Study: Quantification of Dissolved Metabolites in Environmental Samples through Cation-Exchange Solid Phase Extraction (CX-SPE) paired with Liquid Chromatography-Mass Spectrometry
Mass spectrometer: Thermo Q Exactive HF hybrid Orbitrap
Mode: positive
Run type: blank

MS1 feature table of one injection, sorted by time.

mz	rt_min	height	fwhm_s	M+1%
281.150	8.53	1.9e4	23	-
218.936	8.53	1.7e4	24	-
124.042	8.53	1.6e4	11	-
680.995	8.53	1.6e4	4	-
474.145	8.55	4.2e4	46	-
240.123	8.55	2.0e4	12	-
89.108	8.55	1.8e4	28	-
88.022	8.55	1.6e4	19	-
461.139	8.56	7.5e4	38	-
294.952	8.56	3.2e4	46	-
153.074	8.56	2.2e4	59	-
179.064	8.56	1.9e4	43	-
211.866	8.56	1.6e4	14	-
252.049	8.58	5.9e4	39	-
340.123	8.58	3.5e4	46	-
180.160	8.58	2.3e4	64	-
136.076	8.58	2.0e4	39	-
346.982	8.58	1.8e4	30	-
335.945	8.58	1.7e4	36	-
532.721	8.58	1.5e4	8	-
551.211	8.58	1.5e4	7	-
227.184	8.58	1.5e4	6	-
195.113	8.58	1.4e4	14	-
208.170	8.60	1.9e4	30	-
103.956	8.60	1.8e4	13	-
158.097	8.60	1.5e4	17	-
438.180	8.60	1.5e4	6	-
397.974	8.61	3.4e4	40	-
261.121	8.61	2.6e4	44	-
78.956	8.61	2.2e4	44	-
266.173	8.61	1.8e4	9	-
170.129	8.61	1.6e4	15	-
97.084	8.61	1.6e4	8	-
421.049	8.61	1.5e4	11	-
422.203	8.61	1.4e4	6	-
397.398	8.61	1.4e4	4	-
179.035	8.63	6.3e4	38	-
445.667	8.63	4.3e4	41	-
115.123	8.63	1.9e4	23	-
234.185	8.63	1.7e4	9	-
372.962	8.63	1.5e4	7	-
256.059	8.64	4.6e4	40	-
126.078	8.64	3.8e4	6	-
97.992	8.64	2.5e4	52	-
109.102	8.64	2.2e4	52	-
119.049	8.64	2.1e4	9	-
208.133	8.64	2.0e4	19	-
335.158	8.64	1.9e4	30	-
141.074	8.64	1.5e4	18	-
412.390	8.66	8.8e4	4	-
179.991	8.66	4.3e4	115	-
216.067	8.66	2.3e4	40	-
297.960	8.66	2.2e4	52	-
411.261	8.66	1.9e4	21	-
244.264	8.66	1.8e4	8	-
180.113	8.66	1.5e4	10	-
148.097	8.67	2.8e4	77	-
158.118	8.67	2.1e4	34	-
125.038	8.67	2.0e4	32	-
251.223	8.69	2.5e4	51	-
101.108	8.69	1.5e4	9	-
257.968	8.71	2.8e4	75	-
134.118	8.71	1.6e4	7	-
120.066	8.72	6.9e4	151	-
236.149	8.72	3.2e4	22	-
466.991	8.72	3.0e4	14	-
399.347	8.72	2.7e4	78	-
179.093	8.72	1.6e4	7	-
137.082	8.72	1.6e4	6	-
379.172	8.72	1.4e4	15	-
464.993	8.74	4.6e4	15	-
369.102	8.74	2.6e4	64	-
140.057	8.74	2.3e4	43	-
160.108	8.74	1.4e4	7	-
86.097	8.74	1.4e4	13	-
354.051	8.75	3.0e4	40	-
98.097	8.75	1.7e4	20	-
126.077	8.77	3.1e4	6	-
140.959	8.77	2.5e4	49	-
140.107	8.77	1.5e4	8	-
120.024	8.78	2.2e4	39	-
149.060	8.78	1.8e4	8	-
182.081	8.78	1.5e4	9	-
284.134	8.80	3.0e4	11	-
227.156	8.80	2.1e4	15	-
100.040	8.80	2.1e4	41	-
179.064	8.80	1.9e4	13	-
124.040	8.81	2.4e4	41	-
166.087	8.81	2.1e4	9	-
317.171	8.81	2.0e4	27	-
240.123	8.81	1.6e4	8	-
391.190	8.81	1.5e4	8	-
105.045	8.83	9.1e4	11	-
561.083	8.83	6.1e4	19	45
139.050	8.83	5.9e4	129	-
302.306	8.83	2.4e4	57	-
619.041	8.85	2.3e4	12	-
169.097	8.85	1.9e4	14	-
140.034	8.85	1.7e4	18	-
245.150	8.85	1.6e4	16	-
140.071	8.85	1.5e4	8	-
88.022	8.85	1.4e4	7	-
308.010	8.86	2.6e4	16	-
456.537	8.86	2.1e4	6	-
533.102	8.86	1.9e4	17	-
153.102	8.86	1.7e4	5	-
234.185	8.86	1.7e4	7	-
185.129	8.86	1.7e4	15	-
496.221	8.86	1.7e4	17	-
141.102	8.86	1.7e4	10	-
448.194	8.86	1.6e4	5	-
368.601	8.88	4.4e4	14	-
427.558	8.88	3.2e4	16	-
465.912	8.88	2.1e4	19	-
155.082	8.88	1.8e4	12	-
151.033	8.88	1.5e4	9	-
120.056	8.89	2.3e4	21	-
216.067	8.89	1.8e4	11	-
112.040	8.89	1.7e4	6	-
457.536	8.89	1.4e4	8	-
426.559	8.91	3.2e4	16	-
196.080	8.91	1.8e4	18	-
105.045	8.92	9.6e4	7	-
407.953	8.92	5.0e4	24	-
621.038	8.92	3.4e4	16	-
467.909	8.92	2.9e4	19	-
272.152	8.92	1.9e4	7	-
421.049	8.92	1.9e4	9	-
289.176	8.94	2.7e4	65	-
226.108	8.94	2.5e4	38	-
469.906	8.94	2.0e4	7	-
217.107	8.94	2.0e4	33	-
249.124	8.94	1.8e4	14	-
181.170	8.94	1.5e4	7	-
106.053	8.96	6.8e4	65	-
397.580	8.96	3.7e4	15	-
275.278	8.96	2.3e4	27	-
227.175	8.96	1.9e4	25	-
126.086	8.96	1.7e4	11	-
118.111	8.96	1.6e4	7	-
191.054	8.97	5.4e4	13	-
315.158	8.97	5.3e4	22	-
212.901	8.97	4.2e4	23	-
96.922	8.97	3.3e4	22	-
302.138	8.97	2.5e4	8	-
219.047	8.97	2.0e4	22	-
236.129	8.97	1.8e4	15	-
369.599	8.97	1.8e4	12	-
211.300	8.97	1.7e4	11	-
98.985	8.99	3.0e4	28	-
312.041	8.99	2.7e4	31	-
158.081	8.99	2.4e4	119	-
429.199	8.99	2.2e4	15	-
137.071	8.99	1.9e4	7	-
256.264	8.99	1.7e4	10	-
146.081	8.99	1.6e4	7	-
240.142	8.99	1.5e4	7	-
152.046	9.00	6.0e4	11	-
113.060	9.00	2.7e4	69	-
229.199	9.00	2.7e4	64	-
182.033	9.00	2.2e4	17	-
212.326	9.00	2.0e4	9	-
411.947	9.02	2.2e4	21	-
680.480	9.02	2.2e4	23	-
158.097	9.02	1.8e4	9	-
345.003	9.03	4.0e4	7	-
243.134	9.03	2.4e4	10	-
275.934	9.03	2.3e4	15	-
401.248	9.03	2.3e4	78	-
141.066	9.03	2.1e4	29	-
229.072	9.03	2.0e4	56	-
140.144	9.03	1.9e4	8	-
179.064	9.03	1.5e4	8	-
177.044	9.05	3.9e4	7	-
285.047	9.05	2.8e4	4	-
721.056	9.05	2.1e4	5	-
169.097	9.05	1.4e4	7	-
340.047	9.06	9.6e4	7	-
719.059	9.06	8.5e4	6	-
336.054	9.06	8.0e4	7	-
720.020	9.06	6.5e4	9	-
446.055	9.06	5.8e4	7	-
716.026	9.06	5.2e4	8	-
444.057	9.06	5.1e4	6	-
343.006	9.06	4.9e4	7	-
118.117	9.06	4.5e4	23	-
391.054	9.06	4.4e4	7	-
179.041	9.06	4.1e4	6	-
448.052	9.06	4.1e4	7	-
342.045	9.06	4.0e4	6	-
499.057	9.06	3.9e4	4	-
722.016	9.06	3.5e4	7	-
707.076	9.06	3.4e4	7	-
214.126	9.06	2.8e4	15	-
220.133	9.06	2.7e4	10	-
214.983	9.06	2.6e4	35	-
287.044	9.06	2.5e4	4	-
209.154	9.06	2.3e4	35	-
341.009	9.06	2.3e4	5	-
198.186	9.06	2.3e4	47	-
501.054	9.06	1.9e4	6	-
175.108	9.06	1.8e4	6	-
98.097	9.06	1.8e4	23	-
143.118	9.06	1.8e4	7	-
188.129	9.06	1.8e4	11	-
497.061	9.06	1.7e4	7	-
180.113	9.06	1.5e4	11	-
310.971	9.06	1.3e4	7	-
718.023	9.08	5.9e4	9	-
393.050	9.08	3.7e4	7	-
714.028	9.08	2.6e4	8	-
211.867	9.08	2.4e4	22	-
240.123	9.08	2.2e4	13	-
283.050	9.08	1.9e4	5	-
293.039	9.10	2.6e4	26	-
174.087	9.10	2.4e4	12	-
285.183	9.10	2.4e4	32	-
161.096	9.10	2.0e4	33	-
351.991	9.11	8.2e4	24	-
251.991	9.11	5.9e4	26	-
409.950	9.11	5.7e4	24	-
136.022	9.11	5.0e4	13	-
211.294	9.11	4.6e4	22	-
521.217	9.11	3.5e4	66	-
663.969	9.11	3.2e4	17	-
227.155	9.11	2.8e4	35	-
297.160	9.11	2.7e4	25	-
452.881	9.11	2.7e4	29	-
308.010	9.11	2.7e4	7	-
313.143	9.11	2.6e4	41	-
138.907	9.11	2.6e4	9	-
532.721	9.11	2.6e4	11	-
97.065	9.11	2.3e4	33	-
525.868	9.11	2.3e4	15	-
212.323	9.11	2.2e4	14	-
379.172	9.11	1.8e4	7	-
302.138	9.11	1.7e4	10	-
314.180	9.11	1.6e4	6	-
105.070	9.11	1.6e4	13	-
398.578	9.13	3.1e4	11	-
369.600	9.13	2.7e4	5	-
545.999	9.13	2.7e4	141	-
427.558	9.13	2.4e4	6	-
128.071	9.13	2.1e4	35	-
178.108	9.13	1.8e4	13	-
505.121	9.14	5.6e4	15	-
165.055	9.14	4.0e4	14	-
67.030	9.14	2.6e4	10	-
113.046	9.14	2.6e4	162	-
101.108	9.14	2.2e4	11	-
155.082	9.14	1.8e4	11	-
170.100	9.14	1.7e4	11	-
312.276	9.16	3.8e4	15	-
149.060	9.16	2.1e4	22	-
663.454	9.16	1.9e4	8	-
211.931	9.16	1.8e4	10	-
290.072	9.16	1.6e4	6	-
136.022	9.17	5.2e4	7	-
466.991	9.17	2.8e4	14	-
122.060	9.17	2.1e4	76	-
680.995	9.17	1.9e4	11	-
354.099	9.19	8.8e4	69	-
474.145	9.19	4.9e4	21	-
121.065	9.19	4.0e4	10	-
140.959	9.19	3.3e4	11	-
103.055	9.19	2.7e4	10	-
225.003	9.19	2.5e4	8	-
223.258	9.19	2.5e4	7	-
442.275	9.19	2.4e4	15	-
182.015	9.19	2.3e4	7	-
298.176	9.19	2.0e4	7	-
335.945	9.19	1.7e4	15	-
108.081	9.19	1.5e4	10	-
93.070	9.20	7.9e4	15	-
317.171	9.20	3.1e4	21	-
133.064	9.20	3.0e4	23	-
91.042	9.20	2.5e4	31	-
251.223	9.20	2.3e4	11	-
77.039	9.20	2.1e4	37	-
98.061	9.20	2.0e4	10	-
430.021	9.20	1.4e4	7	-
475.143	9.22	2.5e4	15	-
346.982	9.22	2.2e4	21	-
89.060	9.22	2.1e4	19	-
104.107	9.22	2.0e4	13	-
215.088	9.22	1.9e4	10	-
124.041	9.22	1.9e4	14	-
92.071	9.22	1.8e4	17	-
318.301	9.23	1.5e4	12	-
335.158	9.25	2.4e4	8	-
93.035	9.25	2.3e4	8	-
239.065	9.25	2.3e4	11	-
150.113	9.25	2.1e4	38	-
152.071	9.25	1.9e4	17	-
540.535	9.25	1.7e4	7	-
579.688	9.25	1.6e4	8	-
116.071	9.27	8.7e4	17	-
353.936	9.27	6.7e4	131	-
355.935	9.27	2.7e4	32	-
315.301	9.27	2.2e4	12	-
431.014	9.28	8.9e4	245	-
180.102	9.28	2.4e4	27	-
227.175	9.28	1.8e4	16	-
153.074	9.28	1.8e4	8	-
536.166	9.28	1.6e4	6	-
245.150	9.28	1.6e4	10	-
281.150	9.28	1.4e4	5	-
656.253	9.30	4.2e4	26	-
146.118	9.30	3.0e4	19	-
314.018	9.30	2.3e4	13	-
397.974	9.30	2.2e4	117	-
254.064	9.30	2.0e4	16	-
275.091	9.30	2.0e4	23	-
148.112	9.30	1.9e4	17	-
219.983	9.30	1.8e4	9	-
266.173	9.30	1.6e4	13	-
336.180	9.30	1.4e4	5	-
105.045	9.31	9.4e4	7	-
352.047	9.31	2.4e4	15	-
316.188	9.31	2.2e4	20	-
170.118	9.31	2.0e4	27	-
124.042	9.31	1.9e4	8	-
174.001	9.31	1.9e4	14	-
249.124	9.31	1.6e4	5	-
413.988	9.33	8.2e4	170	-
256.059	9.33	5.0e4	126	-
458.025	9.33	4.2e4	54	-
140.057	9.33	2.5e4	33	-
219.047	9.33	1.7e4	10	-
447.160	9.34	9.6e4	18	-
339.621	9.34	9.4e4	52	-
105.074	9.34	7.2e4	91	-
461.139	9.34	6.2e4	19	28
136.022	9.34	5.1e4	23	-
370.983	9.34	2.7e4	55	-
448.194	9.34	2.7e4	23	-
217.089	9.34	2.5e4	74	-
218.936	9.34	1.9e4	11	-
351.938	9.34	1.7e4	14	-
109.102	9.34	1.5e4	9	-
107.050	9.36	7.3e4	18	-
445.667	9.36	2.5e4	27	-
400.888	9.36	2.0e4	6	-
237.076	9.36	1.9e4	11	-
97.065	9.36	1.9e4	8	-
135.044	9.38	8.5e4	13	-
236.082	9.38	4.4e4	24	-
467.147	9.38	4.2e4	100	-
406.203	9.38	3.6e4	56	-
176.071	9.38	3.1e4	13	-
145.986	9.38	2.1e4	12	-
216.067	9.38	1.9e4	16	-
141.113	9.41	9.6e4	6	-
144.077	9.41	9.6e4	8	-
123.056	9.41	9.5e4	6	-
195.088	9.41	9.2e4	5	-
229.120	9.41	9.2e4	4	-
141.066	9.41	8.9e4	5	-
125.091	9.41	8.6e4	13	-
198.124	9.41	8.5e4	46	-
162.103	9.41	8.3e4	6	-
191.129	9.41	8.0e4	3	-
164.118	9.41	7.7e4	4	-
155.082	9.41	7.5e4	7	-
89.035	9.41	7.4e4	8	-
153.102	9.41	7.2e4	6	-
323.057	9.41	7.1e4	747	-
160.108	9.41	7.1e4	6	-
151.087	9.41	6.3e4	7	-
168.077	9.41	6.2e4	6	-
215.103	9.41	5.8e4	8	-
246.134	9.41	5.7e4	8	-
273.146	9.41	5.5e4	6	-
244.119	9.41	5.4e4	10	-
121.076	9.41	5.3e4	7	-
239.150	9.41	5.2e4	5	-
420.121	9.41	5.1e4	8	-
169.097	9.41	5.1e4	8	-
100.040	9.41	4.5e4	6	-
84.045	9.41	4.5e4	11	-
243.135	9.41	4.3e4	7	-
177.077	9.41	4.1e4	8	-
120.056	9.41	4.0e4	5	-
96.081	9.41	3.8e4	20	-
279.158	9.41	3.3e4	15	-
187.144	9.42	2.9e4	93	-
678.996	9.45	3.3e4	51	-
251.223	9.45	1.9e4	9	-
93.034	9.47	2.1e4	36	-
68.050	9.47	2.1e4	34	-
175.108	9.47	1.9e4	55	-
101.035	9.48	1.6e4	15	-
504.124	9.52	2.4e4	22	-
140.986	9.52	2.1e4	9	-
252.138	9.52	2.0e4	32	-
176.140	9.52	2.0e4	47	-
340.123	9.53	3.1e4	66	-
224.100	9.53	2.7e4	34	-
212.901	9.53	1.9e4	8	-
302.305	9.53	1.9e4	10	-
